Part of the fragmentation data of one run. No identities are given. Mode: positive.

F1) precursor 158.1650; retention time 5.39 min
m/e: 144.094; 144.054; 142.081; 141.067; 141.022; 137.985; 133.102; 133.061; 132.088; 131.082; 131.055; 129.033; 121.062; 119.088; 117.961; 117.068; 116.928; 116.110; 115.966; 106.991; 106.075; 103.093; 102.092; 96.962; 91.058; 86.057; 86.006; 76.929; 57.073; 57.067
norm. int.: 3; 6; 4; 4; 4; 3; 5; 3; 3; 12; 2; 2; 3; 12; 33; 2; 5; 5; 9; 2; 3; 5; 100; 6; 3; 2; 8; 16; 8; 7

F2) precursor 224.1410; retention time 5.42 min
m/e: 209.029; 208.033; 207.035; 207.023; 193.160; 182.961; 167.065; 166.058; 165.055; 154.061; 149.024; 142.977; 141.932; 138.972; 137.963; 122.070; 121.065; 119.050; 103.055; 101.949; 99.968; 97.970; 95.085; 94.069; 93.070; 91.054; 83.086; 79.053; 60.081; 58.066
norm. int.: 2; 7; 10; 2; 2; 4; 2; 16; 100; 1; 1; 4; 2; 4; 5; 4; 31; 3; 2; 28; 4; 6; 3; 7; 40; 2; 2; 7; 2; 6

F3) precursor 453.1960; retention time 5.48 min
m/e: 411.155; 410.151; 409.149; 391.139; 366.128; 365.124; 347.113; 303.085; 282.105; 281.102; 238.080; 237.076; 194.054; 193.050; 156.075; 155.071; 149.024; 111.045
norm. int.: 3; 18; 79; 3; 4; 16; 4; 2; 4; 21; 8; 52; 6; 41; 8; 100; 5; 4

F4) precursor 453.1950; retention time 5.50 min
m/e: 413.267; 411.156; 410.154; 409.148; 391.137; 366.123; 365.122; 347.110; 343.685; 309.133; 301.142; 292.125; 282.109; 281.108; 281.097; 238.079; 237.076; 215.132; 194.050; 193.050; 175.151; 173.080; 165.067; 156.085; 156.073; 155.071; 149.022; 111.043
norm. int.: 11; 2; 25; 71; 2; 4; 11; 4; 2; 3; 2; 2; 2; 10; 21; 13; 64; 2; 6; 41; 2; 3; 2; 2; 5; 100; 4; 4

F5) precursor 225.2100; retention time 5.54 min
m/e: 165.056; 143.119; 121.065; 101.951; 101.116; 100.113; 93.070; 83.086; 61.039
norm. int.: 9; 32; 2; 3; 7; 100; 3; 12; 3

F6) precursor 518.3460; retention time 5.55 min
m/e: 502.325; 501.316; 501.176; 500.318; 451.240; 446.261; 436.166; 436.120; 419.335; 411.746; 407.321; 403.295; 401.319; 379.218; 362.718; 336.277; 335.276; 335.258; 333.211; 294.220; 285.185; 282.048; 258.108; 229.161; 212.150; 205.112; 185.075; 184.095; 184.074; 184.048; 133.098; 125.002; 105.110; 104.108; 86.097; 83.048
norm. int.: 4; 9; 2; 20; 2; 2; 5; 2; 4; 2; 2; 2; 2; 4; 2; 2; 3; 5; 3; 6; 2; 2; 5; 3; 2; 2; 13; 5; 100; 2; 2; 3; 4; 75; 3; 3

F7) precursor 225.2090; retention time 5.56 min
m/e: 166.059; 165.056; 143.119; 121.066; 101.950; 101.116; 100.113; 93.071; 91.054; 83.087; 79.054; 61.041
norm. int.: 6; 40; 31; 9; 12; 8; 100; 13; 3; 12; 4; 3

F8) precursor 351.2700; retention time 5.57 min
m/e: 333.245; 277.214; 261.213; 260.210; 259.206; 242.198; 241.195; 231.214; 215.183; 213.163; 199.150; 185.131; 176.150; 175.150; 173.134; 171.118; 163.148; 161.132; 159.119; 149.133; 149.098; 148.119; 147.116; 145.103; 143.083; 135.117; 133.102; 131.083; 121.102; 119.085; 109.099; 107.086; 105.070; 95.084; 93.072; 81.070
norm. int.: 5; 6; 5; 24; 100; 6; 31; 8; 3; 3; 5; 6; 3; 12; 5; 10; 5; 15; 9; 13; 3; 3; 31; 9; 3; 14; 19; 5; 13; 7; 7; 10; 6; 5; 4; 7

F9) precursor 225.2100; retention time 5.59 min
m/e: 167.061; 166.059; 165.056; 144.119; 143.118; 142.984; 142.971; 122.069; 121.067; 103.052; 101.950; 101.115; 100.113; 99.971; 94.075; 93.071; 83.086; 80.056; 79.056; 58.064
norm. int.: 2; 14; 100; 3; 34; 2; 3; 3; 28; 4; 40; 8; 92; 6; 4; 39; 13; 3; 11; 3

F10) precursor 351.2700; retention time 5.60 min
m/e: 334.245; 277.219; 277.191; 260.208; 259.205; 241.195; 231.208; 217.190; 197.130; 185.133; 175.154; 174.136; 173.134; 172.127; 171.116; 163.149; 161.133; 159.118; 149.132; 147.116; 145.098; 143.085; 135.118; 135.079; 133.102; 131.081; 129.067; 121.101; 119.083; 117.072; 109.102; 107.086; 105.069; 99.079; 95.088; 93.071
norm. int.: 5; 4; 3; 14; 100; 30; 8; 3; 3; 13; 7; 4; 3; 3; 5; 5; 11; 5; 18; 20; 5; 5; 18; 4; 9; 4; 3; 6; 8; 3; 4; 3; 3; 4; 3; 4

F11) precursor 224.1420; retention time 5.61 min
m/e: 209.137; 182.958; 167.057; 166.059; 165.092; 165.055; 143.119; 142.977; 141.962; 141.937; 137.963; 121.065; 119.051; 101.950; 101.114; 100.112; 99.969; 97.969; 94.073; 93.071; 91.054; 83.082; 79.056; 77.040; 60.079; 58.066
norm. int.: 1; 1; 2; 10; 2; 100; 11; 2; 3; 2; 3; 33; 6; 19; 4; 32; 1; 2; 2; 39; 7; 3; 5; 2; 2; 2

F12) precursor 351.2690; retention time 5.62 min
m/e: 333.239; 277.214; 260.210; 259.206; 242.197; 241.196; 231.208; 213.166; 203.141; 199.148; 189.128; 187.147; 185.145; 185.132; 177.122; 175.147; 174.135; 173.134; 171.117; 163.149; 161.133; 159.120; 159.111; 149.134; 149.095; 147.118; 145.101; 135.116; 133.102; 131.087; 121.101; 119.087; 109.101; 105.070; 95.087; 93.070
norm. int.: 3; 3; 23; 100; 6; 28; 9; 7; 3; 5; 2; 4; 3; 10; 3; 16; 3; 6; 7; 7; 24; 4; 3; 16; 5; 21; 7; 14; 10; 3; 9; 10; 3; 3; 6; 5

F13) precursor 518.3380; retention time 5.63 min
m/e: 514.329; 512.204; 502.322; 501.324; 500.315; 500.290; 480.167; 480.139; 479.154; 479.122; 413.080; 391.926; 371.241; 349.239; 341.082; 335.260; 305.343; 261.218; 232.039; 185.076; 184.074; 105.110; 104.108; 86.096
norm. int.: 2; 4; 3; 5; 33; 7; 4; 2; 21; 4; 2; 5; 2; 2; 3; 9; 4; 3; 3; 9; 100; 4; 80; 4

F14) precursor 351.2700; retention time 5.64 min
m/e: 333.246; 277.214; 260.209; 259.206; 242.199; 241.194; 231.213; 231.173; 213.170; 199.147; 189.131; 185.133; 175.151; 173.132; 172.120; 171.116; 163.149; 161.133; 159.118; 149.131; 148.120; 147.117; 145.102; 143.086; 135.118; 133.102; 131.084; 121.101; 119.087; 109.103; 107.086; 105.072; 95.086; 93.070; 91.054; 81.070
norm. int.: 3; 5; 21; 100; 6; 31; 10; 3; 3; 5; 4; 9; 13; 8; 2; 7; 7; 26; 10; 17; 6; 21; 8; 3; 16; 11; 3; 10; 11; 3; 7; 4; 6; 5; 3; 4

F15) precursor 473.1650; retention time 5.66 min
m/e: 431.125; 430.122; 429.119; 387.094; 386.095; 385.092; 342.067; 341.065; 297.038; 219.067; 193.049; 175.041; 149.024
norm. int.: 4; 23; 100; 2; 10; 46; 4; 20; 1; 1; 6; 1; 10

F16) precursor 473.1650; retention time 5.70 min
m/e: 455.356; 437.344; 431.122; 430.121; 429.117; 428.361; 427.354; 426.339; 386.097; 385.092; 343.057; 342.070; 341.066; 335.252; 297.041; 193.052; 179.148; 150.027; 149.025; 137.129; 95.084
norm. int.: 3; 3; 6; 26; 100; 2; 3; 2; 7; 46; 2; 3; 16; 1; 2; 5; 1; 2; 6; 1; 1

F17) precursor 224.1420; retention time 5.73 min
m/e: 210.066; 182.963; 166.055; 165.055; 147.042; 143.119; 142.978; 141.959; 141.940; 141.930; 138.969; 137.965; 122.068; 121.067; 119.049; 101.950; 100.113; 99.971; 97.968; 97.946; 93.070; 91.054; 83.083; 79.055; 61.039; 60.080; 58.065
norm. int.: 1; 4; 6; 100; 2; 7; 3; 1; 1; 2; 2; 3; 3; 31; 5; 17; 13; 1; 5; 2; 33; 2; 1; 8; 1; 2; 2

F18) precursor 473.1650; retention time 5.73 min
m/e: 457.248; 456.305; 455.343; 455.310; 437.312; 430.127; 429.121; 428.332; 413.351; 395.259; 387.082; 385.092; 352.133; 351.127; 349.172; 341.078; 341.060; 335.269; 335.253; 259.083; 257.040; 253.083; 193.052; 175.148; 175.046; 173.978; 151.115; 149.020; 131.084; 125.099; 123.081; 109.100; 97.103; 88.076; 87.052; 82.072
norm. int.: 4; 5; 4; 6; 6; 5; 100; 4; 4; 5; 5; 28; 4; 17; 4; 4; 9; 7; 9; 3; 3; 5; 5; 3; 4; 4; 4; 9; 3; 4; 4; 9; 6; 12; 5; 4

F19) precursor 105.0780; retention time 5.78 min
m/e: 103.054; 79.054; 77.039; 66.033; 65.041
norm. int.: 66; 100; 56; 8; 5

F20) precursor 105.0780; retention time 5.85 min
m/e: 77.040; 67.028; 66.033; 65.038; 65.031; 64.019; 58.063
norm. int.: 67; 100; 40; 28; 23; 37; 19

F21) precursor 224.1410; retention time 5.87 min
m/e: 182.962; 179.086; 167.061; 166.058; 165.055; 143.123; 143.113; 142.981; 141.957; 141.936; 138.971; 137.964; 122.069; 121.066; 119.050; 109.102; 101.951; 100.114; 99.970; 97.969; 94.073; 93.070; 91.054; 81.070; 79.055; 60.081; 60.074; 58.064
norm. int.: 1; 1; 2; 12; 100; 2; 2; 1; 2; 1; 2; 3; 3; 32; 5; 1; 18; 6; 2; 2; 2; 35; 6; 2; 8; 4; 1; 3

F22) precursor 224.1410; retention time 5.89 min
m/e: 183.091; 182.961; 167.062; 166.058; 165.055; 143.122; 143.090; 142.976; 138.973; 137.964; 122.068; 121.066; 120.054; 119.049; 101.949; 100.112; 99.970; 97.100; 93.071; 91.056; 83.084; 79.054; 60.080; 58.065
norm. int.: 1; 2; 2; 12; 100; 3; 2; 4; 2; 3; 3; 34; 2; 5; 16; 9; 2; 2; 28; 4; 1; 11; 4; 2

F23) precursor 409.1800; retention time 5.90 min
m/e: 273.108; 225.109; 192.113; 169.089; 153.092; 127.077; 125.097
norm. int.: 100; 84; 60; 61; 93; 62; 64

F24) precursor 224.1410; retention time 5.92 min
m/e: 182.965; 169.101; 167.068; 166.057; 165.055; 145.118; 143.117; 142.975; 138.968; 137.965; 122.069; 121.065; 119.049; 103.057; 101.949; 100.113; 99.969; 97.969; 97.064; 94.072; 93.097; 93.070; 91.055; 88.079; 83.090; 79.055; 77.037; 60.081
norm. int.: 2; 1; 2; 13; 100; 1; 2; 3; 2; 4; 1; 32; 6; 1; 21; 5; 4; 2; 2; 2; 1; 36; 2; 1; 1; 7; 1; 3

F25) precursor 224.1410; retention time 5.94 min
m/e: 197.162; 186.188; 166.057; 165.082; 165.056; 143.120; 142.977; 141.936; 138.972; 137.964; 122.069; 121.065; 119.050; 118.046; 101.950; 101.116; 100.112; 97.969; 94.073; 93.071; 91.053; 83.087; 81.072; 79.054; 77.037; 60.079; 58.065
norm. int.: 1; 2; 11; 1; 100; 3; 3; 1; 2; 2; 2; 25; 3; 2; 19; 1; 9; 1; 5; 36; 3; 1; 1; 8; 1; 3; 2

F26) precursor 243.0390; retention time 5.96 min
m/e: 231.073; 225.024; 225.009; 198.974; 197.968; 196.065; 195.061; 195.007; 194.048; 181.065; 181.053; 180.068; 179.063; 178.057; 164.041; 163.079; 162.079; 155.970; 154.983; 153.978; 150.033; 150.005; 149.030; 145.105; 136.023; 134.008; 133.055; 124.087; 88.022; 76.022; 72.045; 50.023
norm. int.: 4; 4; 4; 3; 12; 5; 39; 3; 4; 3; 3; 13; 100; 9; 35; 6; 47; 9; 14; 76; 4; 6; 19; 3; 15; 4; 19; 7; 6; 14; 84; 4

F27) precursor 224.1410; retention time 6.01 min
m/e: 183.962; 182.969; 166.059; 165.055; 147.044; 143.959; 143.118; 142.974; 141.954; 138.971; 137.962; 123.077; 122.065; 121.065; 119.050; 114.945; 101.950; 100.112; 97.970; 94.073; 93.070; 91.055; 79.054; 77.038; 60.082; 58.065
norm. int.: 1; 3; 9; 100; 1; 1; 3; 3; 2; 3; 1; 1; 2; 24; 6; 1; 17; 6; 1; 3; 39; 4; 6; 1; 2; 6

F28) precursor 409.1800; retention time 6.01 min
m/e: 394.257; 308.202; 299.089; 288.047; 223.128; 218.165; 216.195; 202.133; 201.137; 200.162; 197.135; 165.092; 157.105; 147.120; 115.037
norm. int.: 54; 71; 54; 100; 54; 63; 54; 74; 60; 74; 56; 56; 80; 52; 55

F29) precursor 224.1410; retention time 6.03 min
m/e: 210.141; 182.960; 179.125; 166.058; 165.084; 165.056; 150.004; 143.121; 141.937; 138.976; 138.965; 137.963; 122.068; 121.066; 120.052; 119.049; 112.053; 101.950; 100.112; 99.970; 95.087; 94.074; 93.071; 91.055; 79.055; 77.042; 58.065
norm. int.: 1; 1; 2; 18; 1; 100; 2; 2; 2; 1; 2; 3; 3; 27; 2; 6; 1; 21; 7; 2; 1; 2; 30; 3; 7; 2; 3

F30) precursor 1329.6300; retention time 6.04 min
m/e: 908.937; 903.461; 804.415; 728.427; 728.394; 727.432; 727.399; 673.282; 660.279; 627.159; 626.165; 625.160; 583.367; 567.373; 555.378; 538.385; 537.385; 537.364; 419.324; 407.330; 163.062
norm. int.: 5; 8; 5; 30; 11; 23; 25; 5; 7; 7; 27; 100; 5; 8; 13; 6; 5; 6; 12; 7; 6

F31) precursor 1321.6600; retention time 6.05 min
m/e: 732.420; 731.415; 645.413; 628.408; 627.402; 595.362; 586.392; 585.388; 567.385; 557.386; 556.388; 555.384; 539.379; 538.377; 537.372; 497.363; 479.355; 437.342; 420.333; 419.331; 407.332; 401.322; 339.091; 321.082; 309.118; 307.080; 305.087; 295.102; 279.108; 273.095; 211.148; 201.125; 163.062; 147.065; 131.050; 129.055
norm. int.: 19; 28; 10; 17; 24; 12; 8; 18; 13; 16; 39; 100; 8; 21; 65; 13; 20; 23; 17; 59; 14; 22; 27; 14; 18; 14; 11; 13; 31; 12; 15; 13; 29; 15; 39; 13

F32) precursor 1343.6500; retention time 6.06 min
m/e: 1329.598; 743.392; 729.412; 728.417; 727.413; 641.181; 641.140; 641.118; 640.191; 640.161; 639.173; 131.047
norm. int.: 10; 11; 8; 41; 100; 8; 20; 7; 26; 19; 100; 8

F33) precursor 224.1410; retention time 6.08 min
m/e: 182.960; 167.055; 166.060; 165.055; 143.960; 143.119; 142.975; 142.027; 141.942; 141.931; 137.966; 122.067; 121.065; 120.056; 119.050; 102.930; 101.950; 100.112; 99.970; 94.077; 93.070; 91.056; 83.084; 79.053; 60.080; 58.067
norm. int.: 3; 2; 12; 100; 1; 1; 2; 2; 1; 1; 1; 3; 30; 1; 5; 1; 18; 10; 2; 3; 33; 3; 1; 8; 4; 3

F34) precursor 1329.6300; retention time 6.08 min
m/e: 1249.874; 750.848; 729.417; 728.415; 727.465; 727.416; 673.365; 635.411; 627.332; 627.177; 626.156; 625.436; 625.159; 554.396; 553.392; 417.323; 405.311; 339.087; 292.163; 279.112; 279.094
norm. int.: 9; 8; 13; 55; 7; 93; 9; 8; 11; 7; 16; 8; 100; 8; 25; 8; 10; 9; 8; 9; 7

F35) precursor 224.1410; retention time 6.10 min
m/e: 193.162; 182.964; 166.062; 166.051; 165.056; 143.118; 142.979; 141.935; 138.974; 137.964; 122.067; 121.064; 119.050; 101.951; 100.114; 97.966; 94.075; 93.071; 91.055; 83.085; 81.071; 79.056; 77.041; 60.080; 58.066
norm. int.: 1; 2; 9; 4; 100; 1; 3; 2; 2; 3; 3; 25; 4; 21; 4; 1; 5; 30; 4; 2; 2; 5; 3; 2; 2

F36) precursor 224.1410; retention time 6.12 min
m/e: 182.961; 167.061; 166.060; 165.089; 165.054; 149.024; 143.116; 142.976; 141.937; 137.965; 134.959; 122.071; 121.066; 119.051; 101.950; 100.113; 94.073; 93.070; 91.051; 79.053; 77.040; 60.078; 58.064
norm. int.: 4; 2; 10; 1; 100; 1; 2; 3; 1; 3; 2; 2; 33; 6; 16; 6; 2; 34; 3; 9; 3; 3; 2

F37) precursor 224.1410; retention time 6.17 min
m/e: 194.986; 182.961; 167.062; 166.057; 165.055; 143.116; 142.976; 141.957; 141.935; 138.971; 122.071; 121.066; 119.051; 101.951; 100.114; 97.970; 94.073; 93.070; 91.055; 83.086; 79.054; 60.080; 58.065
norm. int.: 1; 3; 1; 8; 100; 2; 2; 4; 2; 3; 1; 26; 2; 12; 6; 3; 2; 33; 2; 1; 10; 4; 3

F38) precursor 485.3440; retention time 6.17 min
m/e: 485.348; 469.326; 468.323; 467.308; 453.337; 449.306; 440.327; 439.329; 422.305; 420.293; 411.298; 405.123; 401.184; 368.070; 341.276; 333.204; 319.141; 315.210; 233.154; 222.042; 219.134; 217.121; 216.085; 215.135; 207.122; 191.147; 185.133; 176.151; 175.146; 173.128; 159.123; 147.114; 143.112; 139.038; 105.069; 83.050
norm. int.: 31; 18; 10; 79; 24; 20; 12; 30; 11; 11; 10; 10; 11; 17; 10; 12; 20; 14; 69; 12; 26; 20; 15; 10; 14; 11; 10; 15; 100; 31; 13; 18; 10; 17; 10; 15

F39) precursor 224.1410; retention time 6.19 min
m/e: 182.964; 166.059; 165.090; 165.054; 143.118; 141.936; 139.969; 138.969; 137.963; 122.069; 121.064; 121.034; 119.047; 101.950; 100.112; 99.970; 94.073; 93.070; 91.056; 79.053; 60.080; 58.065
norm. int.: 3; 8; 1; 100; 2; 2; 1; 1; 2; 3; 28; 2; 6; 20; 6; 2; 4; 32; 2; 9; 3; 4

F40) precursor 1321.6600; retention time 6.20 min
m/e: 747.437; 687.428; 646.432; 645.415; 628.399; 627.403; 595.359; 586.397; 585.389; 571.397; 567.381; 554.394; 553.389; 549.374; 535.384; 497.363; 480.354; 479.350; 453.337; 438.340; 437.343; 435.325; 420.334; 419.330; 417.313; 402.319; 401.320; 339.092; 321.075; 309.084; 295.103; 229.158; 211.146; 191.181; 163.061; 131.053
norm. int.: 10; 15; 16; 52; 15; 24; 13; 12; 32; 13; 38; 15; 21; 8; 20; 7; 12; 27; 22; 22; 42; 33; 22; 100; 8; 8; 36; 19; 8; 8; 7; 10; 16; 11; 9; 10

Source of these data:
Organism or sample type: Camellia sinensis
Study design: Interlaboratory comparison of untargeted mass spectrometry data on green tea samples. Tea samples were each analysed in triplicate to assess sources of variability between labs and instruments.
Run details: material: green tea
Project: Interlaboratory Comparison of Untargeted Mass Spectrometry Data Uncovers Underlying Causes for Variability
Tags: natural products, green tea, comparison
MassIVE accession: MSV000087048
